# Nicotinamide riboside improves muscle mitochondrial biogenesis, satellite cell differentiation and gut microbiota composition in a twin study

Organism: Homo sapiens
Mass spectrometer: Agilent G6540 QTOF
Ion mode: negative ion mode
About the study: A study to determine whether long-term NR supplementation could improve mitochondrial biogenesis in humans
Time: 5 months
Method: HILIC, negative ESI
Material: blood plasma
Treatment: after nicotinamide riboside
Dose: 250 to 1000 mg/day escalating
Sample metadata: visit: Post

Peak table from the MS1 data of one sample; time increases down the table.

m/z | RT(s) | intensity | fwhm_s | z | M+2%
745.001 | 664 | 1.2e3 | 26 | - | -
442.994 | 664 | 1.4e3 | 20 | - | -
611.000 | 664 | 1.4e3 | 18 | - | -
633.000 | 664 | 1.3e3 | 19 | - | -
320.999 | 664 | 1.1e3 | 6 | - | -
254.990 | 664 | 1.0e3 | 15 | - | -
773.003 | 665 | 1.4e3 | 50 | - | -
442.988 | 665 | 1.4e3 | 6 | - | -
579.002 | 665 | 1.4e3 | 6 | - | -
659.000 | 665 | 1.4e3 | 30 | - | -
352.989 | 665 | 1.4e3 | 12 | - | -
252.988 | 665 | 1.1e3 | 6 | - | -
474.994 | 666 | 1.6e3 | 12 | - | -
380.989 | 666 | 1.5e3 | 5 | - | -
338.996 | 666 | 1.5e3 | 6 | - | -
751.004 | 666 | 1.2e3 | 26 | - | -
917.003 | 666 | 1.1e3 | 18 | - | -
881.004 | 666 | 1.0e3 | 36 | - | -
993.007 | 666 | 1.0e3 | 14 | - | -
1035.015 | 666 | 9.7e2 | 6 | - | -
622.996 | 666 | 1.5e3 | 66 | - | -
458.990 | 666 | 1.5e3 | 6 | - | -
686.996 | 666 | 1.4e3 | 9 | - | -
460.992 | 666 | 1.4e3 | 7 | - | -
498.992 | 666 | 1.3e3 | 5 | - | -
330.992 | 666 | 1.3e3 | 6 | - | -
785.002 | 666 | 1.2e3 | 41 | - | -
698.997 | 666 | 1.1e3 | 18 | - | -
782.999 | 666 | 1.1e3 | 23 | - | -
436.999 | 667 | 1.5e3 | 11 | - | -
428.990 | 667 | 1.3e3 | 12 | - | -
336.988 | 667 | 1.2e3 | 4 | - | -
288.996 | 667 | 1.2e3 | 20 | - | -
328.999 | 667 | 1.2e3 | 6 | - | -
809.004 | 667 | 1.1e3 | 10 | - | -
989.005 | 667 | 1.0e3 | 37 | - | -
274.986 | 667 | 1.0e3 | 5 | - | -
1087.008 | 667 | 1.0e3 | 28 | - | -
684.994 | 667 | 1.4e3 | 17 | - | -
250.994 | 667 | 1.4e3 | 11 | - | -
592.998 | 667 | 1.3e3 | 20 | - | -
911.004 | 667 | 1.2e3 | 65 | - | -
1003.015 | 667 | 1.0e3 | 5 | - | -
894.998 | 667 | 9.6e2 | 24 | - | -
634.999 | 668 | 1.5e3 | 57 | - | -
404.997 | 668 | 1.4e3 | 20 | - | -
801.004 | 668 | 1.2e3 | 54 | - | -
242.987 | 668 | 1.1e3 | 6 | - | -
895.004 | 668 | 1.0e3 | 23 | - | -
370.994 | 669 | 1.6e3 | 12 | - | -
632.998 | 669 | 1.5e3 | 7 | - | -
638.992 | 669 | 1.3e3 | 10 | - | -
708.999 | 669 | 1.2e3 | 21 | - | -
935.005 | 669 | 1.2e3 | 78 | - | -
865.006 | 669 | 1.1e3 | 16 | - | -
789.005 | 669 | 1.1e3 | 6 | - | -
520.993 | 669 | 1.6e3 | 6 | - | -
693.000 | 669 | 1.4e3 | 43 | - | -
675.006 | 669 | 1.2e3 | 9 | - | -
380.991 | 670 | 1.5e3 | 24 | - | -
969.007 | 670 | 1.0e3 | 35 | - | -
384.997 | 670 | 1.4e3 | 4 | - | -
310.993 | 670 | 1.4e3 | 31 | - | -
675.000 | 670 | 1.3e3 | 16 | - | -
286.985 | 670 | 1.3e3 | 6 | - | -
860.997 | 670 | 1.0e3 | 10 | - | -
919.006 | 670 | 1.0e3 | 26 | - | -
961.006 | 670 | 9.8e2 | 24 | - | -
590.996 | 671 | 1.5e3 | 21 | - | -
574.996 | 671 | 1.5e3 | 34 | - | -
538.993 | 671 | 1.4e3 | 29 | - | -
779.001 | 671 | 1.4e3 | 42 | - | -
667.003 | 671 | 1.3e3 | 14 | - | -
759.004 | 671 | 1.3e3 | 22 | - | -
817.002 | 671 | 1.2e3 | 48 | - | -
791.004 | 671 | 1.2e3 | 39 | - | -
252.986 | 671 | 1.1e3 | 9 | - | -
899.002 | 671 | 1.1e3 | 37 | - | -
965.011 | 671 | 1.0e3 | 14 | - | -
855.006 | 672 | 1.2e3 | 38 | - | -
808.997 | 672 | 1.2e3 | 5 | - | -
734.996 | 672 | 1.1e3 | 29 | - | -
636.999 | 672 | 1.6e3 | 32 | - | -
402.999 | 672 | 1.5e3 | 4 | - | -
690.999 | 672 | 1.3e3 | 28 | - | -
298.995 | 672 | 1.3e3 | 52 | - | -
352.994 | 672 | 1.3e3 | 7 | - | -
785.010 | 672 | 1.0e3 | 9 | - | -
893.000 | 672 | 1.0e3 | 23 | - | -
975.005 | 672 | 9.7e2 | 18 | - | -
336.994 | 673 | 1.6e3 | 12 | - | -
699.002 | 673 | 1.6e3 | 12 | - | -
502.996 | 673 | 1.5e3 | 27 | - | -
757.002 | 673 | 1.4e3 | 99 | - | -
717.001 | 673 | 1.4e3 | 28 | - | -
685.004 | 673 | 1.3e3 | 12 | - | -
787.000 | 673 | 1.3e3 | 18 | - | -
320.995 | 673 | 1.3e3 | 11 | - | -
903.004 | 673 | 1.0e3 | 34 | - | -
644.986 | 673 | 1.5e3 | 4 | - | -
